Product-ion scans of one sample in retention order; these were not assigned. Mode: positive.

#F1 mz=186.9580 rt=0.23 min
90.949[97]
97.969[47]
100.946[25]
113.963[28]
118.943[100]
118.966[35]
119.973[23]
128.940[60]
131.975[28]
136.953[67]

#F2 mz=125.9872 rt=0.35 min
83.047[6]
84.961[100]
85.051[12]
102.971[15]
105.001[5]
109.033[6]
118.946[3]

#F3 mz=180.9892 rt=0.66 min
84.960[29]
95.974[22]
97.970[25]
105.039[24]
113.965[100]
117.948[32]
123.055[22]
129.981[44]
131.974[42]
154.963[27]

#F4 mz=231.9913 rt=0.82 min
90.947[100]
100.968[49]
113.963[42]
118.943[49]
128.951[76]
136.954[27]
144.959[36]
153.959[29]
161.960[32]
162.968[31]

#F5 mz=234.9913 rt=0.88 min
88.956[17]
89.941[27]
90.947[44]
100.946[32]
115.955[53]
116.963[100]
133.970[19]
151.975[28]
159.007[22]
164.982[22]

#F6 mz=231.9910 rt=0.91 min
90.949[100]
100.946[44]
100.969[85]
113.964[57]
116.968[57]
118.945[53]
128.949[57]
136.955[97]
144.959[62]
161.958[49]

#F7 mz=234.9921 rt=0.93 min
84.958[28]
89.940[28]
90.950[41]
100.942[27]
116.964[61]
133.965[23]
134.976[100]
144.959[27]
146.939[20]
151.976[42]

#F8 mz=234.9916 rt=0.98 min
89.941[34]
90.948[78]
100.946[50]
108.958[81]
116.967[100]
134.975[76]
137.976[33]
144.991[29]
151.977[76]
162.968[44]

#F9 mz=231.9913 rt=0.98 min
90.947[100]
100.969[56]
116.966[72]
118.944[67]
128.949[51]
136.953[53]
144.957[48]
146.962[44]
158.962[51]
162.969[47]

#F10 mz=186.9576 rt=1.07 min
82.068[17]
90.949[100]
100.990[19]
105.069[18]
113.073[18]
115.963[24]
118.942[18]
128.963[19]
134.963[18]
136.954[22]

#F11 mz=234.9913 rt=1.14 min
89.938[56]
90.947[100]
107.948[28]
115.958[52]
116.964[52]
134.973[61]
135.972[35]
151.974[36]
161.961[33]
188.928[30]

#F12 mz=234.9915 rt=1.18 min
74.953[40]
89.944[33]
90.948[100]
100.946[40]
108.960[39]
116.962[62]
125.963[38]
133.966[52]
134.973[78]
164.972[30]

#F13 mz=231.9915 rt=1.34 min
90.948[53]
100.944[33]
100.967[26]
114.974[43]
116.964[52]
118.945[100]
134.975[37]
136.954[65]
144.961[24]
162.971[42]

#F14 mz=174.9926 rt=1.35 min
84.960[100]
85.966[6]
86.952[10]
97.968[8]
100.993[21]
102.971[18]
127.984[6]
128.988[9]
131.048[11]
132.907[7]

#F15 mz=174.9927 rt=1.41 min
74.976[11]
84.960[100]
88.958[10]
92.014[8]
97.009[9]
100.991[11]
117.000[14]
128.987[8]
135.003[23]
140.969[8]

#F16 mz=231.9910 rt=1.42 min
90.948[80]
100.969[100]
108.958[60]
113.964[54]
116.960[31]
118.941[76]
136.953[32]
144.960[56]
146.958[33]
161.961[68]

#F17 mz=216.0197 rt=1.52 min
77.023[9]
79.019[13]
84.961[100]
90.945[9]
100.992[11]
119.006[11]
128.991[24]
131.004[10]
183.017[18]
193.004[17]

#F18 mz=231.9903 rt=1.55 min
90.947[100]
100.971[50]
108.958[29]
113.965[47]
118.942[50]
128.942[39]
134.974[33]
136.952[52]
144.957[50]
190.967[25]

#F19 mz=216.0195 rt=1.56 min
84.960[100]
88.954[16]
90.950[19]
100.990[41]
119.005[12]
120.983[17]
125.989[13]
129.953[12]
134.099[13]
193.005[38]

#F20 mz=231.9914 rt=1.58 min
90.948[100]
100.968[39]
113.965[36]
114.973[26]
116.965[33]
118.942[70]
128.948[17]
134.977[24]
136.955[29]
179.974[20]

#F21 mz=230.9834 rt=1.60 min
74.954[29]
90.947[49]
100.945[20]
100.971[100]
113.964[23]
116.964[49]
118.943[70]
128.949[36]
135.945[34]
136.953[39]

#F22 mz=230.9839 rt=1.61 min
90.949[100]
100.944[26]
100.968[53]
107.953[28]
108.958[26]
113.966[34]
114.970[19]
118.943[36]
144.956[28]
161.959[21]

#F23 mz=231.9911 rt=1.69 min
90.948[83]
100.945[55]
100.969[100]
116.962[57]
118.942[48]
135.946[35]
136.953[42]
144.959[63]
162.971[61]
179.970[33]

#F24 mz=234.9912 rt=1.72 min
89.938[17]
90.947[60]
98.988[16]
102.966[19]
107.954[18]
115.961[22]
116.965[100]
133.971[23]
134.972[42]
164.972[18]

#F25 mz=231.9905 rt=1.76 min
90.949[44]
100.969[100]
113.965[32]
118.942[28]
118.980[50]
128.950[21]
136.957[40]
143.952[23]
144.959[37]
162.970[44]

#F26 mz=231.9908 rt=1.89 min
74.954[61]
90.947[100]
100.969[84]
108.957[53]
113.965[40]
116.965[48]
118.943[53]
128.950[68]
134.975[55]
136.954[83]

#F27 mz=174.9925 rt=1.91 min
79.053[8]
81.071[10]
82.982[8]
84.959[100]
102.969[16]
107.008[9]
114.062[8]
125.018[15]
135.008[12]
147.078[12]

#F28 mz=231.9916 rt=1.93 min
90.947[59]
100.972[38]
113.964[33]
116.962[43]
118.943[42]
131.978[55]
143.953[35]
144.960[100]
153.957[52]
162.970[49]

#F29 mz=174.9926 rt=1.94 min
84.959[100]
97.016[11]
100.993[10]
102.972[33]
110.975[27]
130.070[11]
131.001[12]
132.974[14]
140.997[17]
153.015[10]

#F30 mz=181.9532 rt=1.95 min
74.952[43]
84.959[26]
90.948[32]
91.013[17]
96.085[20]
97.969[55]
108.961[21]
113.965[58]
131.976[100]
136.953[36]

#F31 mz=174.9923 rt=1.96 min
78.014[12]
84.960[100]
92.012[11]
102.970[12]
106.067[9]
126.034[10]
128.985[15]
133.004[12]
142.079[9]
165.011[9]

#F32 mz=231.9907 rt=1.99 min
74.954[28]
90.949[84]
100.967[31]
116.965[100]
118.944[49]
128.946[35]
134.977[26]
135.949[25]
143.952[23]
179.977[18]

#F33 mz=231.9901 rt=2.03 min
90.946[29]
100.968[100]
108.954[17]
113.961[16]
116.964[22]
118.946[31]
118.980[18]
128.949[24]
136.955[17]
144.955[17]

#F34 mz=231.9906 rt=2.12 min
90.948[43]
97.970[40]
100.943[41]
100.970[55]
108.958[46]
113.965[89]
116.964[60]
118.944[100]
128.941[40]
144.962[46]

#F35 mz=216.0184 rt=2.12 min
84.961[100]
100.992[40]
102.972[9]
121.037[5]
128.985[17]
129.989[8]
146.997[8]
183.018[18]

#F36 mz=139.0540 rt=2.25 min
79.021[100]
90.949[5]
91.055[10]
110.975[8]
116.961[20]
121.077[9]
124.905[4]
125.968[9]
126.960[11]
128.986[6]

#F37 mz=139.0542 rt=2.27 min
77.040[22]
79.021[100]
93.044[23]
94.964[6]
114.975[10]
134.973[8]

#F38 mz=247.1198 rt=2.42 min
81.047[15]
107.061[9]
108.068[27]
134.049[10]
147.083[9]
158.053[9]
174.066[12]
175.076[27]
176.076[11]
247.121[100]

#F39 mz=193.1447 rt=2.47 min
106.064[11]
107.049[15]
107.073[45]
108.080[38]
131.074[18]
134.059[72]
135.046[15]
148.076[9]
149.085[30]
150.092[100]

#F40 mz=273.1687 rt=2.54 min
95.050[9]
105.070[10]
117.960[10]
121.064[8]
121.100[11]
132.964[10]
145.102[9]
163.116[10]
219.150[10]
273.165[100]

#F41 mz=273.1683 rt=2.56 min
106.067[21]
111.085[23]
119.001[22]
119.075[19]
149.097[21]
160.967[19]
165.084[28]
179.113[21]
205.134[24]
273.166[100]

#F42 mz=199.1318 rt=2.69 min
78.048[19]
88.040[10]
107.951[12]
121.099[9]
128.940[14]
135.972[12]
137.025[11]
199.130[100]

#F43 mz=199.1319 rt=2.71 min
74.977[15]
83.049[11]
107.953[11]
117.934[15]
125.956[5]
133.949[11]
135.036[16]
148.079[8]
156.148[19]
199.130[100]

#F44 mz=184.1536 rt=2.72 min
85.064[20]
94.063[6]
102.092[14]
112.079[5]
118.943[6]
126.897[6]
127.097[9]
156.139[100]
157.139[8]
184.151[34]

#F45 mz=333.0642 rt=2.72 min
107.088[13]
108.044[12]
156.075[13]
177.094[12]
184.955[25]
202.965[24]
217.965[14]
255.095[13]
331.216[19]
333.061[100]

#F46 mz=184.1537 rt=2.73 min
85.065[64]
86.069[9]
99.110[6]
100.076[9]
102.091[12]
116.970[4]
156.139[100]
157.141[16]
158.151[4]
184.155[20]

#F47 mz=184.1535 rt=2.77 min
85.064[53]
98.982[5]
100.076[24]
102.093[17]
103.097[6]
116.971[8]
153.101[5]
156.140[100]
157.143[15]
184.154[17]

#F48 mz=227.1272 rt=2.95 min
89.939[15]
105.050[15]
118.877[21]
159.992[14]
161.948[14]
164.947[14]
183.152[17]
186.953[18]
214.930[15]
227.130[100]

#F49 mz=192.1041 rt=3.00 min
79.025[10]
91.055[9]
92.048[11]
107.051[9]
108.084[10]
123.974[9]
136.932[9]
150.094[17]
168.940[9]
192.101[100]

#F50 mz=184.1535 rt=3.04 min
75.010[26]
81.071[27]
85.074[25]
90.950[26]
95.086[40]
100.072[27]
114.947[32]
116.973[100]
117.976[40]
156.139[84]

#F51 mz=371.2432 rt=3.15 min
98.098[14]
124.087[22]
140.069[19]
166.945[23]
168.964[21]
176.942[27]
179.113[20]
184.954[24]
204.944[17]
371.239[100]

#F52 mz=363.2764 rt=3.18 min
93.036[26]
95.090[21]
121.013[33]
134.113[17]
137.008[82]
155.018[72]
156.998[17]
160.037[17]
171.016[100]
172.026[18]

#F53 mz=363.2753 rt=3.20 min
82.075[15]
121.015[56]
137.009[26]
139.032[17]
153.003[44]
155.019[59]
156.023[18]
156.994[18]
171.016[100]
230.044[16]

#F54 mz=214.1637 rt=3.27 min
75.026[17]
77.009[16]
79.021[100]
86.015[19]
93.039[19]
100.953[15]
150.954[15]
157.990[16]
166.977[15]
191.150[15]

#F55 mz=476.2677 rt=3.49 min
83.050[8]
85.025[6]
91.055[12]
105.048[3]
107.086[32]
119.085[100]
135.080[11]
416.215[3]
473.290[3]
476.271[4]

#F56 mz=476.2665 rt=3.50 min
85.028[6]
91.055[9]
107.085[38]
109.066[11]
119.086[100]
120.090[15]
133.065[6]
135.080[31]
208.887[5]
415.212[10]

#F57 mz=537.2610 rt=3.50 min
80.049[10]
91.053[5]
105.071[7]
107.086[21]
119.086[58]
120.098[4]
123.056[100]
124.059[11]
128.083[4]
135.082[20]

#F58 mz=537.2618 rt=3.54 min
80.049[20]
107.086[44]
119.088[78]
123.057[100]
135.079[16]
136.063[11]
184.070[11]
258.928[12]
406.107[10]
415.220[13]

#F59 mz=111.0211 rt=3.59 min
88.008[13]
97.011[100]
98.006[13]
98.099[4]
102.956[12]
106.017[16]

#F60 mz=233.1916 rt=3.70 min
118.966[16]
120.090[20]
126.974[15]
133.104[18]
159.071[26]
174.093[22]
201.132[22]
203.136[15]
217.155[38]
233.190[100]

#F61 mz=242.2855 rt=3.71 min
85.104[13]
108.090[11]
131.029[10]
132.082[13]
136.954[9]
137.100[9]
192.879[10]
210.889[7]
234.887[7]
242.286[100]

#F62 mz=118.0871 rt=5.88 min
75.942[9]
76.934[44]
91.056[11]
93.957[33]
94.944[100]
96.945[15]
100.112[10]
112.953[30]
115.964[21]
118.089[74]

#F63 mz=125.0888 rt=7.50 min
81.054[10]
83.061[100]
84.044[9]
107.063[23]
110.085[9]
125.090[54]

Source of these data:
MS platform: maXis
Run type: blank
Data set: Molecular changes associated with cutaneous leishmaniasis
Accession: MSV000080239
